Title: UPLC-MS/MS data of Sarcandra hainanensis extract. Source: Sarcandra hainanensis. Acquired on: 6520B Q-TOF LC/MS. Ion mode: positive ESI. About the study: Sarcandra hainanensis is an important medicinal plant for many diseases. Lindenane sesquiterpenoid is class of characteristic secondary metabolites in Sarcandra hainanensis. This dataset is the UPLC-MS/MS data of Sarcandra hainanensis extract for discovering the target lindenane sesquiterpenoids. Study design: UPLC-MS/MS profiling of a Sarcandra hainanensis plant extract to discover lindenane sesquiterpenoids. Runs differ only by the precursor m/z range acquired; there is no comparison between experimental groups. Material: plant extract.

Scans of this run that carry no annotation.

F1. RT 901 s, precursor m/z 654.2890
55.0555 (527)
83.0499 (999)
93.0671 (193)
105.0688 (298)
119.0839 (240)
157.0921 (174)
167.0865 (188)
169.1027 (162)
197.0977 (168)
209.0926 (270)
211.0746 (196)
213.0878 (185)
223.0740 (239)
223.1062 (164)
225.0876 (315)
231.1071 (202)
237.0959 (168)
309.1570 (175)
311.1343 (169)
317.1225 (175)
323.1445 (186)
329.1454 (209)
332.1534 (177)
345.1492 (217)
349.1530 (335)
363.1621 (403)
367.1649 (229)
376.1497 (208)
381.1715 (198)
391.1637 (362)
392.1760 (203)
409.1745 (249)
419.1597 (213)
437.1770 (295)
447.1520 (167)
455.1790 (252)

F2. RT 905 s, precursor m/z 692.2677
347.1089 (68)
349.1410 (59)
349.1895 (47)
361.1519 (80)
362.1549 (59)
363.1658 (59)
377.1560 (65)
378.1460 (69)
379.1581 (133)
405.1447 (606)
406.1416 (233)
407.1609 (96)
419.1196 (98)
420.1178 (47)
421.1255 (82)
423.1558 (121)
425.1364 (119)
433.1410 (675)
434.1474 (111)
435.1377 (54)
451.1496 (999)
451.3403 (57)
451.4357 (48)
452.1532 (395)
452.2452 (76)
453.1684 (75)
469.1617 (49)
497.1596 (619)
497.2621 (60)
498.1643 (208)
499.1620 (89)
499.2074 (45)
597.2101 (145)
657.2216 (280)
658.2389 (168)
659.2222 (55)

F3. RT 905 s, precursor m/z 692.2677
83.0487 (157)
97.0768 (74)
137.0607 (107)
331.1441 (59)
333.1565 (82)
334.1558 (59)
335.1644 (76)
347.1203 (98)
348.1209 (61)
349.1531 (181)
350.1550 (63)
351.1674 (70)
359.1367 (85)
361.1585 (377)
362.1566 (104)
363.1581 (70)
377.1508 (297)
378.1509 (75)
379.1664 (278)
380.1616 (73)
389.1538 (114)
390.1330 (76)
393.1491 (62)
405.1454 (999)
406.1458 (216)
407.1572 (121)
415.1315 (83)
423.1534 (216)
425.1337 (178)
425.1911 (80)
433.1373 (259)
434.1381 (159)
435.1509 (66)
451.1511 (318)
452.1537 (149)
497.1559 (222)

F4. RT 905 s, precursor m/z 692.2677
83.0485 (270)
111.0944 (151)
135.0798 (160)
191.1045 (165)
305.1367 (195)
318.1415 (219)
319.1395 (280)
321.1475 (224)
332.1505 (206)
333.1600 (521)
334.1602 (202)
335.1745 (228)
336.1712 (191)
345.1198 (185)
346.1385 (197)
347.1148 (234)
349.1519 (615)
350.1369 (177)
351.1726 (279)
359.1335 (323)
361.1585 (809)
362.1523 (375)
375.1065 (150)
377.1492 (999)
378.1461 (248)
379.1561 (542)
379.2286 (153)
387.1323 (320)
389.1479 (164)
390.1459 (299)
391.1392 (206)
405.1461 (976)
406.1493 (437)
423.1469 (209)
425.1521 (183)
433.1402 (313)

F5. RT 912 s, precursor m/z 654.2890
55.0580 (202)
83.0491 (999)
93.0672 (205)
111.0906 (201)
115.0404 (177)
167.0789 (204)
213.0905 (220)
223.0793 (311)
225.0885 (183)
237.0862 (206)
241.0866 (328)
242.0847 (197)
313.1266 (180)
329.1531 (338)
331.1451 (220)
337.0648 (185)
349.1731 (270)
351.1667 (254)
353.1339 (234)
359.1510 (225)
361.1568 (196)
363.1625 (295)
377.1487 (333)
381.1825 (372)
391.1657 (369)
393.1557 (217)
401.1571 (201)
409.1679 (281)
419.1713 (262)
427.1889 (241)
437.1691 (702)
438.1745 (200)
447.2101 (195)
455.1833 (250)
465.1658 (201)
483.1755 (237)

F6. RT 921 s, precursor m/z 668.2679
93.0681 (89)
135.0446 (112)
245.1133 (113)
332.8629 (86)
333.1413 (105)
347.1111 (195)
355.1735 (93)
361.1555 (138)
363.1371 (101)
378.1583 (104)
379.1501 (167)
389.1516 (135)
391.1464 (114)
405.1454 (995)
406.1540 (198)
415.1308 (149)
419.1084 (98)
423.1664 (167)
425.1350 (124)
433.1395 (799)
434.1546 (182)
435.1592 (88)
441.0813 (249)
443.0945 (123)
451.1485 (999)
452.1570 (461)
453.1650 (168)
471.1739 (87)
479.1423 (128)
497.1615 (439)
498.1562 (139)
499.1622 (160)
515.1721 (163)
597.2083 (122)
615.2174 (121)
668.2600 (128)

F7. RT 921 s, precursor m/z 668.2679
137.0510 (96)
321.1545 (114)
323.1763 (106)
329.1140 (128)
331.1225 (119)
333.1579 (321)
334.1612 (128)
335.1292 (158)
335.1744 (111)
347.1194 (172)
349.1478 (233)
350.1470 (115)
359.1378 (204)
361.1537 (652)
362.1621 (132)
365.1540 (108)
377.1508 (677)
378.1606 (165)
379.1690 (257)
380.1513 (115)
389.1493 (166)
393.1424 (110)
405.1499 (999)
406.1462 (145)
407.1627 (152)
415.1347 (176)
423.1670 (185)
425.1469 (129)
433.1392 (444)
434.1387 (103)
441.0814 (194)
443.0939 (168)
443.1598 (110)
451.1503 (260)
479.1458 (110)
497.1637 (187)

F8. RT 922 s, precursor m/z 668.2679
55.0535 (192)
83.0485 (491)
293.1643 (170)
309.1630 (184)
318.1411 (424)
319.1385 (186)
321.1338 (249)
331.1413 (207)
332.1508 (202)
333.1632 (791)
334.1679 (174)
335.1743 (219)
346.1302 (300)
347.1306 (263)
349.1522 (523)
351.1321 (284)
353.1678 (182)
355.1497 (193)
359.0916 (182)
359.1406 (277)
361.1547 (999)
362.1544 (322)
377.1505 (609)
378.1581 (205)
379.1674 (594)
380.1518 (194)
387.1220 (280)
390.1318 (265)
405.1447 (707)
406.1575 (233)
409.1460 (187)
423.1619 (192)
425.1518 (221)
433.1320 (205)
434.1360 (247)
451.1513 (198)

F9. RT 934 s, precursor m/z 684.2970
111.0905 (183)
185.0961 (188)
211.0727 (130)
213.0852 (131)
223.0770 (176)
225.0856 (149)
227.0869 (145)
241.0835 (615)
242.0848 (128)
265.0902 (173)
347.1766 (201)
349.1608 (180)
363.1638 (157)
373.1516 (266)
377.1581 (141)
391.1697 (719)
392.1741 (217)
399.1796 (178)
409.1747 (556)
410.1876 (126)
419.1578 (344)
420.1718 (269)
423.1459 (143)
427.1902 (208)
437.1706 (999)
438.1801 (306)
455.1796 (858)
456.1889 (149)
465.1653 (446)
466.1710 (181)
483.1818 (444)
484.1892 (125)
497.1804 (126)
501.1868 (731)
502.1986 (197)
515.1899 (213)

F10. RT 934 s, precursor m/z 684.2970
155.0857 (182)
167.0903 (197)
171.0747 (173)
195.0753 (198)
197.0954 (255)
211.0722 (190)
213.0824 (197)
223.0756 (716)
224.0741 (185)
225.0895 (300)
227.1001 (177)
237.0853 (257)
241.0876 (751)
345.1575 (180)
347.1661 (231)
349.1631 (219)
353.1478 (173)
360.1396 (186)
361.1489 (178)
363.1705 (284)
373.1502 (350)
376.1609 (174)
381.1801 (299)
391.1641 (999)
392.1698 (371)
393.1763 (299)
395.1622 (195)
409.1782 (595)
419.1605 (419)
427.1712 (270)
437.1738 (651)
438.1786 (237)
447.1588 (183)
455.1745 (320)
465.1696 (185)
483.1837 (198)

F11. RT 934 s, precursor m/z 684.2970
119.0862 (216)
143.0833 (391)
159.0738 (212)
167.0850 (325)
169.0970 (273)
171.0799 (385)
179.0842 (211)
185.0978 (322)
193.0997 (215)
201.0868 (206)
211.0762 (269)
213.0880 (301)
223.0770 (999)
224.0833 (213)
225.0875 (218)
241.0854 (532)
291.1030 (220)
294.1360 (207)
305.1284 (222)
317.1373 (206)
325.1797 (226)
331.1452 (224)
333.1665 (330)
335.1440 (263)
337.1513 (207)
345.1603 (303)
347.1640 (341)
348.1485 (303)
349.1469 (267)
360.1417 (250)
363.1703 (406)
373.1567 (362)
391.1637 (775)
409.1832 (397)
419.1578 (255)
437.1645 (414)

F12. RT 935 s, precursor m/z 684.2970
185.0948 (98)
223.0711 (244)
223.1152 (126)
225.0928 (96)
227.1089 (115)
241.0836 (374)
265.0819 (105)
332.1477 (95)
347.1709 (132)
348.1823 (118)
361.1536 (97)
363.1685 (124)
373.1584 (103)
379.1714 (94)
381.1820 (133)
391.1666 (531)
392.1725 (119)
393.1801 (188)
409.1743 (473)
410.1859 (99)
419.1638 (410)
420.1739 (114)
427.1837 (286)
437.1726 (999)
438.1798 (242)
439.1808 (95)
455.1805 (371)
456.1856 (145)
465.1631 (220)
466.1714 (105)
483.1791 (387)
484.1756 (175)
485.1741 (101)
501.1895 (491)
502.1873 (264)
515.2044 (91)

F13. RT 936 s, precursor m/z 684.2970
143.0866 (248)
155.0828 (334)
167.0819 (279)
169.0602 (553)
171.0821 (293)
185.0954 (450)
195.0809 (361)
199.0787 (239)
209.0974 (274)
211.0727 (239)
213.0907 (514)
215.1010 (295)
223.0799 (999)
224.0857 (344)
225.0895 (429)
241.0851 (655)
283.1121 (277)
303.1115 (255)
317.1269 (256)
330.1413 (330)
335.1801 (275)
345.1551 (311)
346.1374 (253)
347.1649 (251)
348.1523 (303)
349.1554 (368)
363.1717 (424)
373.1555 (377)
376.1395 (310)
377.1563 (239)
382.1798 (351)
391.1602 (620)
392.1692 (416)
409.1725 (335)
419.1657 (335)
437.1668 (435)

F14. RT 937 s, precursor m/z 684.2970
185.0917 (127)
199.0734 (94)
221.0893 (124)
223.0791 (198)
227.0990 (175)
241.0809 (436)
265.0822 (107)
347.1691 (110)
349.1538 (98)
361.1569 (127)
363.1673 (174)
373.1494 (91)
381.1786 (156)
391.1675 (650)
392.1682 (174)
395.1631 (106)
401.1625 (96)
409.1759 (485)
410.1846 (112)
419.1600 (412)
420.1597 (98)
427.1797 (251)
428.1708 (131)
437.1710 (999)
438.1718 (339)
439.1838 (114)
445.2022 (101)
447.1552 (94)
455.1825 (497)
456.1870 (145)
465.1707 (263)
466.1703 (155)
483.1785 (555)
484.1805 (234)
501.1874 (674)
502.1938 (115)

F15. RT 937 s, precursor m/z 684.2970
111.0881 (202)
167.0823 (193)
171.0754 (215)
199.0742 (278)
207.0690 (196)
213.0905 (251)
223.0765 (559)
224.0740 (207)
225.0900 (282)
235.0699 (213)
237.0900 (196)
241.0856 (855)
320.1028 (186)
333.1581 (182)
335.1693 (280)
345.1618 (317)
347.1385 (193)
349.1487 (238)
350.1661 (206)
361.1516 (185)
363.1639 (319)
365.1705 (204)
373.1542 (210)
376.1337 (183)
381.1801 (275)
391.1673 (999)
392.1679 (300)
409.1753 (544)
419.1629 (508)
420.1589 (230)
427.1827 (320)
437.1735 (887)
438.1760 (214)
455.1831 (396)
465.1719 (265)
483.1772 (300)

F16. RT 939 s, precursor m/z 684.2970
111.0903 (112)
167.0849 (126)
223.0759 (325)
227.1072 (116)
241.0838 (410)
343.1484 (94)
347.1753 (114)
361.1516 (181)
363.1681 (243)
373.1472 (99)
375.1590 (95)
377.1593 (134)
391.1682 (601)
392.1705 (209)
393.1755 (121)
401.1572 (105)
409.1748 (344)
410.1840 (121)
419.1664 (351)
420.1627 (136)
421.1733 (104)
427.1754 (228)
428.1881 (114)
437.1686 (999)
438.1736 (384)
445.1976 (109)
447.1542 (125)
455.1852 (441)
456.1825 (178)
465.1630 (333)
466.1689 (97)
483.1760 (451)
484.1836 (169)
501.1878 (687)
502.1889 (267)
515.2089 (120)

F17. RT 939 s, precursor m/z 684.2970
105.0671 (327)
143.0908 (388)
155.0831 (263)
157.0999 (264)
167.0855 (268)
171.0854 (447)
185.0926 (362)
193.0911 (325)
195.0855 (274)
197.0896 (248)
207.0855 (258)
209.0895 (252)
210.0981 (261)
213.0886 (557)
223.0739 (999)
225.0894 (337)
227.1059 (524)
237.0851 (282)
241.0842 (666)
249.0897 (271)
283.1092 (251)
331.1431 (319)
335.1748 (412)
345.1627 (338)
346.1356 (320)
347.1670 (391)
348.1588 (298)
349.1558 (481)
373.1600 (314)
375.1653 (254)
381.1911 (274)
391.1602 (709)
392.1664 (351)
409.1791 (656)
419.1660 (257)
437.1704 (407)

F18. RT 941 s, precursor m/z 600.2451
83.0509 (148)
111.0887 (117)
203.0664 (168)
209.0760 (211)
291.1572 (244)
292.1592 (194)
331.1475 (187)
333.1607 (132)
348.1459 (123)
359.1199 (146)
365.1353 (129)
367.0981 (218)
377.1407 (196)
379.1578 (232)
393.1489 (117)
395.1430 (138)
405.1355 (200)
407.1513 (134)
421.1408 (170)
423.1553 (321)
433.1468 (328)
442.1621 (129)
451.1549 (999)
452.1536 (313)
452.2094 (127)
465.1631 (138)
469.1687 (322)
483.1804 (120)
497.1495 (363)
501.1866 (191)
501.2395 (139)
503.1927 (267)
504.1926 (119)
547.1900 (451)
548.2099 (173)
583.2141 (120)

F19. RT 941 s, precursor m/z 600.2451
97.0794 (541)
111.0944 (319)
137.0629 (383)
181.0951 (290)
193.0876 (310)
203.0651 (429)
209.0761 (323)
235.0891 (336)
291.1550 (999)
299.0873 (273)
313.1126 (304)
321.1428 (266)
331.1494 (331)
333.1496 (443)
349.1463 (565)
351.1590 (344)
367.0970 (483)
367.1553 (306)
377.1441 (570)
379.1547 (357)
380.1676 (269)
385.1680 (368)
390.1342 (353)
391.1575 (290)
395.1641 (682)
397.1682 (344)
405.1459 (794)
406.1478 (415)
407.1482 (451)
421.1464 (265)
423.1602 (746)
433.1426 (607)
434.1451 (405)
441.1663 (350)
451.1552 (688)
452.1588 (367)

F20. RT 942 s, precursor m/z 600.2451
111.0895 (305)
119.0834 (451)
137.0600 (316)
281.1218 (351)
291.1541 (999)
292.1412 (366)
303.1004 (308)
305.1364 (325)
309.1279 (314)
319.1312 (472)
320.1459 (322)
321.1486 (361)
323.1389 (607)
333.1534 (671)
339.1225 (316)
346.1304 (324)
349.1552 (588)
350.1461 (359)
351.1653 (400)
353.1432 (304)
361.1519 (307)
363.1492 (348)
364.1428 (453)
365.1342 (408)
367.0971 (499)
367.1307 (305)
368.1654 (301)
377.1426 (504)
378.1433 (386)
379.1581 (482)
393.1465 (396)
395.1610 (551)
403.1168 (459)
405.1544 (572)
421.1411 (324)
433.1421 (519)

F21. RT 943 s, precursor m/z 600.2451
111.0918 (116)
137.0555 (120)
209.0816 (140)
221.0802 (97)
291.1561 (999)
292.1608 (206)
331.1492 (206)
341.1541 (93)
367.1584 (117)
393.1439 (107)
395.1507 (105)
403.1372 (132)
405.1411 (196)
421.1346 (90)
423.1562 (322)
424.1612 (139)
425.1707 (76)
433.1413 (184)
435.1622 (87)
439.1607 (75)
451.1511 (393)
452.1570 (175)
465.1662 (135)
467.1877 (114)
469.1668 (277)
471.1767 (76)
483.1739 (118)
484.1797 (81)
497.1457 (100)
501.1922 (149)
503.2097 (109)
515.1594 (94)
529.1895 (167)
547.1931 (309)
548.1972 (161)
565.2228 (79)

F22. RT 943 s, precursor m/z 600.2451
97.0735 (148)
111.0392 (81)
111.0947 (124)
125.1026 (114)
138.0606 (86)
213.0857 (82)
291.1523 (999)
292.1592 (181)
303.1003 (80)
319.1544 (92)
331.1434 (209)
333.1555 (102)
345.1485 (101)
349.1105 (83)
349.1654 (77)
350.1807 (112)
351.1426 (107)
355.1565 (92)
361.1303 (87)
363.1361 (77)
367.0912 (171)
367.1507 (113)
377.1451 (134)
389.1682 (85)
395.1596 (209)
397.1556 (92)
405.1416 (158)
407.1864 (77)
421.1440 (79)
423.1589 (279)
433.1369 (327)
433.2190 (77)
451.1530 (240)
452.1620 (98)
453.1599 (83)
469.1816 (83)

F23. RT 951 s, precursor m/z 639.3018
209.0746 (38)
219.1387 (22)
331.1505 (999)
331.3506 (22)
332.1516 (201)
333.1599 (63)
441.0806 (97)
442.0820 (26)
443.0938 (160)
444.0991 (35)

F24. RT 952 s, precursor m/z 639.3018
181.0467 (21)
209.0442 (57)
209.0757 (48)
287.1599 (21)
331.1500 (999)
331.3565 (23)
332.1528 (176)
333.1608 (36)
383.0722 (23)
387.1033 (28)
413.0828 (25)
415.1041 (22)
441.0780 (35)
443.0939 (221)
444.0993 (62)

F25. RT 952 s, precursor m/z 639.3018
107.0494 (21)
111.0947 (27)
119.0846 (49)
121.0974 (21)
149.0586 (24)
165.0481 (26)
177.0517 (33)
181.0449 (25)
189.0856 (22)
193.0707 (21)
208.0731 (34)
209.0482 (112)
287.1525 (22)
327.0833 (67)
331.1490 (999)
331.2526 (70)
331.3740 (24)
332.1495 (157)
333.1563 (54)
383.0740 (107)
384.0725 (27)
385.0904 (29)
387.1045 (144)
388.1151 (38)
400.0735 (37)
413.0851 (40)
415.0951 (43)
441.0784 (28)
443.0963 (272)
443.1991 (28)
444.0935 (56)

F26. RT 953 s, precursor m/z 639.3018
209.0704 (29)
331.1501 (999)
331.3646 (23)
332.1533 (202)
333.1647 (43)
441.0784 (98)
442.0890 (22)
443.0937 (190)
444.1010 (37)

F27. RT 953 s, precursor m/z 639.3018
209.0436 (27)
209.0813 (28)
331.1498 (999)
331.3642 (23)
332.1532 (186)
333.1615 (45)
383.0727 (22)
387.1058 (28)
415.0973 (21)
441.0780 (66)
442.0830 (29)
443.0963 (305)
444.0930 (65)

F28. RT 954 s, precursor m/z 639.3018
111.0927 (21)
119.0855 (26)
125.0908 (22)
159.0763 (50)
181.0461 (21)
189.0869 (30)
191.0650 (29)
209.0616 (35)
218.0594 (24)
327.0909 (41)
331.1483 (999)
331.2938 (43)
332.1554 (103)
333.1561 (64)
333.2077 (21)
353.0597 (20)
355.0745 (38)
355.1276 (26)
383.0766 (96)
384.0760 (37)
387.1084 (130)
388.1079 (33)
400.0784 (24)
413.0748 (26)
415.1052 (37)
428.0707 (26)
441.0737 (22)
443.0925 (265)
444.1035 (75)
445.1024 (22)

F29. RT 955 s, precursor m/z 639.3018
209.0770 (21)
331.1497 (999)
331.3603 (21)
332.1526 (166)
333.1599 (31)
441.0789 (97)
442.0839 (27)
443.0940 (182)
444.0964 (30)

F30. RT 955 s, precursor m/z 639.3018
209.0732 (21)
331.1499 (999)
331.3102 (38)
331.3589 (21)
331.3963 (22)
332.1542 (169)
333.1608 (32)
387.1018 (21)
415.1065 (21)
441.0772 (66)
443.0948 (279)
444.1001 (61)

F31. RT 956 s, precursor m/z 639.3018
137.0220 (30)
137.0583 (26)
147.0434 (20)
149.0546 (21)
181.0690 (22)
208.0663 (34)
209.0441 (65)
233.1120 (20)
327.0855 (79)
331.1493 (999)
331.3194 (28)
332.1538 (176)
333.1617 (54)
355.0833 (54)
382.0664 (24)
383.0730 (85)
384.0685 (27)
387.1019 (103)
388.1095 (32)
400.0711 (23)
413.0881 (36)
415.1039 (35)
443.0964 (289)
444.0956 (72)
445.1235 (22)

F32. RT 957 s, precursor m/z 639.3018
209.0734 (21)
331.1505 (999)
331.3061 (34)
331.3594 (24)
332.1544 (154)
333.1590 (34)
441.0746 (125)
442.0800 (25)
443.0932 (235)
444.0957 (58)

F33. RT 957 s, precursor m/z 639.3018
209.0580 (21)
287.1576 (25)
331.1497 (999)
331.3490 (20)
332.1515 (158)
333.1682 (28)
387.1047 (20)
415.1053 (25)
441.0776 (78)
443.0955 (331)
444.0971 (71)

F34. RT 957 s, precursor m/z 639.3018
59.0579 (22)
60.0625 (22)
83.0486 (23)
117.0654 (23)
119.0833 (22)
147.0422 (38)
159.0755 (41)
167.0672 (30)
174.0832 (22)
181.0470 (31)
209.0376 (36)
235.0553 (26)
312.0600 (24)
324.0662 (21)
327.0803 (102)
331.1493 (999)
331.3498 (26)
332.1526 (221)
333.1605 (62)
357.1000 (23)
359.0950 (25)
359.1283 (22)
383.0738 (137)
383.1808 (22)
384.0799 (54)
385.0967 (29)
387.1039 (135)
388.1043 (35)
395.0733 (28)
400.0714 (60)
413.0847 (39)
415.1036 (54)
441.0842 (44)
443.0926 (382)
443.2891 (23)
444.1023 (107)

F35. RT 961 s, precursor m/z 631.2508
81.0715 (20)
83.0479 (29)
111.0897 (53)
119.0867 (22)
159.0738 (24)
239.1078 (23)
241.0872 (22)
245.1057 (21)
265.0933 (27)
323.0900 (36)
331.1498 (999)
331.3839 (22)
332.1564 (166)
333.1633 (102)
351.1297 (21)
357.1418 (20)

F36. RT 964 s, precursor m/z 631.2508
111.0916 (25)
323.0880 (82)
331.1512 (999)
331.3550 (27)
332.1555 (185)
333.1632 (100)
409.1692 (25)
419.1578 (24)
437.1674 (43)

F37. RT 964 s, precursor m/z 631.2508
83.0501 (26)
111.0859 (28)
225.0970 (22)
301.1135 (20)
323.0940 (49)
324.0802 (31)
331.1530 (999)
331.3061 (42)
332.1565 (194)
333.1643 (136)
377.1523 (22)
409.1804 (24)

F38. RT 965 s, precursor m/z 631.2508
55.0548 (86)
105.0705 (43)
107.0902 (48)
111.0881 (63)
159.0777 (46)
167.0728 (57)
183.0783 (50)
208.0704 (47)
213.1124 (55)
219.0696 (72)
223.0788 (60)
227.1031 (72)
229.1124 (46)
235.0597 (58)
241.0833 (50)
245.0653 (49)
283.1180 (47)
297.1446 (69)
305.1006 (83)
311.1223 (65)
317.1616 (45)
321.1306 (76)
323.0856 (119)
323.1259 (66)
331.1532 (999)
331.2969 (71)
332.1562 (215)
333.1584 (240)
334.1603 (86)
335.1656 (67)
363.1627 (46)
379.1661 (44)
404.1420 (52)
437.1671 (44)
453.1584 (47)
516.0803 (45)

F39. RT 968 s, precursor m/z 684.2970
185.1013 (114)
209.0970 (128)
213.0882 (138)
223.0733 (330)
224.0800 (108)
225.0904 (106)
241.0876 (462)
242.0888 (110)
347.1671 (119)
349.1493 (162)
361.1593 (189)
363.1727 (225)
379.1603 (165)
381.1833 (172)
385.1619 (109)
391.1645 (805)
392.1693 (178)
393.1773 (105)
409.1772 (430)
410.1768 (113)
419.1610 (388)
420.1700 (179)
427.1812 (263)
428.1855 (130)
437.1718 (999)
438.1766 (385)
447.1555 (204)
455.1839 (581)
456.1869 (168)
465.1676 (360)
466.1672 (125)
483.1751 (426)
484.1860 (174)
501.1879 (655)
502.1918 (259)
515.1943 (189)

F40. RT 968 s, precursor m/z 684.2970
167.0838 (234)
185.0908 (342)
199.1071 (230)
211.0837 (185)
213.0883 (215)
221.0908 (177)
223.0754 (841)
225.0901 (196)
241.0837 (604)
251.0966 (192)
332.1515 (232)
335.1338 (202)
345.1610 (217)
347.1580 (333)
348.1483 (232)
349.1528 (263)
363.1633 (275)
373.1544 (247)
375.1692 (182)
377.1486 (264)
381.1686 (211)
385.1515 (173)
391.1689 (999)
392.1685 (279)
393.1822 (235)
401.1540 (394)
409.1743 (477)
410.1831 (218)
419.1589 (550)
420.1619 (262)
427.1879 (269)
437.1706 (773)
438.1692 (219)
455.1749 (324)
465.1648 (308)
483.1798 (272)
